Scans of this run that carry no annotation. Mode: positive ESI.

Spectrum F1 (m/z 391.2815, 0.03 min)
big peaks (over 40%) | 279.0818; 148.9713
mid-size peaks (10 to 40%) | 260.9858; 166.9822; 113.0637

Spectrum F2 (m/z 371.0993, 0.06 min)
big peaks (over 40%) | 355.0695; 285.0092
mid-size peaks (10 to 40%) | 266.9997; 129.0545; 111.0440; 101.0596
small peaks (up to 10%) | 339.0395; 281.0502; 149.0461; 147.0648

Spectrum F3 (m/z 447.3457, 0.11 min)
big peaks (over 40%) | 431.0837; 307.1534; 289.0816; 141.1299
mid-size peaks (10 to 40%) | 99.0861; 85.1008
small peaks (up to 10%) | 429.9925; 428.9107; 412.1065; 403.8011; 402.8239; 401.8232; 148.9436

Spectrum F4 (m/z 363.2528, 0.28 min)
big peaks (over 40%) | 246.9875
mid-size peaks (10 to 40%) | 344.9308; 265.0770; 148.9741
small peaks (up to 10%) | 346.0927

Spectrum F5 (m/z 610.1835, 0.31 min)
big peaks (over 40%) | 355.0699; 299.0613; 285.0094; 221.0842; 149.0447
mid-size peaks (10 to 40%) | 418.9937; 400.9840; 344.9751; 281.0508; 266.9991; 239.0945
small peaks (up to 10%) | 415.0366; 268.9768; 225.0422; 167.0553

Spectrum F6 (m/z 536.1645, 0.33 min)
big peaks (over 40%) | 415.0362; 299.0612; 281.0507; 149.0447
mid-size peaks (10 to 40%) | 359.0278; 344.9762; 341.0183; 221.0839; 167.0550
small peaks (up to 10%) | 355.0681; 326.9663; 239.0948; 225.0422; 223.0632

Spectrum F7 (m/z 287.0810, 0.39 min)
big peaks (over 40%) | 177.0462
mid-size peaks (10 to 40%) | 269.1078
small peaks (up to 10%) | 270.0693; 231.1623; 177.9517

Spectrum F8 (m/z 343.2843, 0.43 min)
big peaks (over 40%) | 325.1682; 231.2429; 119.1065
mid-size peaks (10 to 40%) | 282.8900; 243.1035; 240.2525
small peaks (up to 10%) | 327.1402; 315.8463; 307.3525; 301.0084; 300.1507; 299.0562; 285.9582; 283.7264; 282.2523; 280.8428; 280.1076; 269.1824; 262.9419; 254.9756; 245.2025; 227.1690; 225.0420; 221.1393; 213.1685; 211.1480; 203.1140; 101.1004

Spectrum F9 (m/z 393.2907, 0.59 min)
big peaks (over 40%) | 375.0593; 281.2152; 280.1192; 150.0619; 149.0227
mid-size peaks (10 to 40%) | 365.3128; 348.9850; 337.0632; 336.0381; 332.7750; 308.9501; 307.8923; 295.9195; 279.1217; 263.0615; 262.1902; 261.3115; 252.8839; 168.0719; 167.0720; 151.0426; 114.0328; 113.1065; 71.0834
small peaks (up to 10%) | 376.0416; 351.2622; 321.1050; 320.3074

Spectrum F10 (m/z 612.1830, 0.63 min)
big peaks (over 40%) | 357.0677; 356.0714; 355.0691
mid-size peaks (10 to 40%) | 420.9944; 417.0352; 402.9821; 301.0603; 299.0606; 287.0061; 285.0092; 281.0504; 223.0813; 221.0844; 149.0447; 128.9528
small peaks (up to 10%) | 495.0045; 445.3598; 283.0475; 229.1071; 211.0470; 139.0800; 124.0826; 96.0994; 94.9335

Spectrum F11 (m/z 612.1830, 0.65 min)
big peaks (over 40%) | 357.0244; 356.0869; 355.0490
mid-size peaks (10 to 40%) | 595.1450; 593.9205; 579.2058
small peaks (up to 10%) | 567.8523; 553.0423; 549.3974; 540.5874; 527.1307; 513.9687; 373.1454; 371.1023; 283.0982; 282.0341; 266.9861; 222.9549; 222.0161

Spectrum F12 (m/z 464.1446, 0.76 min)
big peaks (over 40%) | 447.1684
mid-size peaks (10 to 40%) | 446.1441; 419.9022; 171.0102
small peaks (up to 10%) | 445.4165; 422.8786; 421.0252; 403.9303; 401.0756; 383.1229; 378.9583; 342.8951

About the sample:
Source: Homo sapiens
Instrument: LTQ Orbitrap Velos
Treatment: pandemic H1N1 influenza virus (Cal04)
Method: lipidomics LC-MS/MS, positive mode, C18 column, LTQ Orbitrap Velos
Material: cultured lung cells, lipid extract
Strain: Calu-3
Time: 24 h
Extract: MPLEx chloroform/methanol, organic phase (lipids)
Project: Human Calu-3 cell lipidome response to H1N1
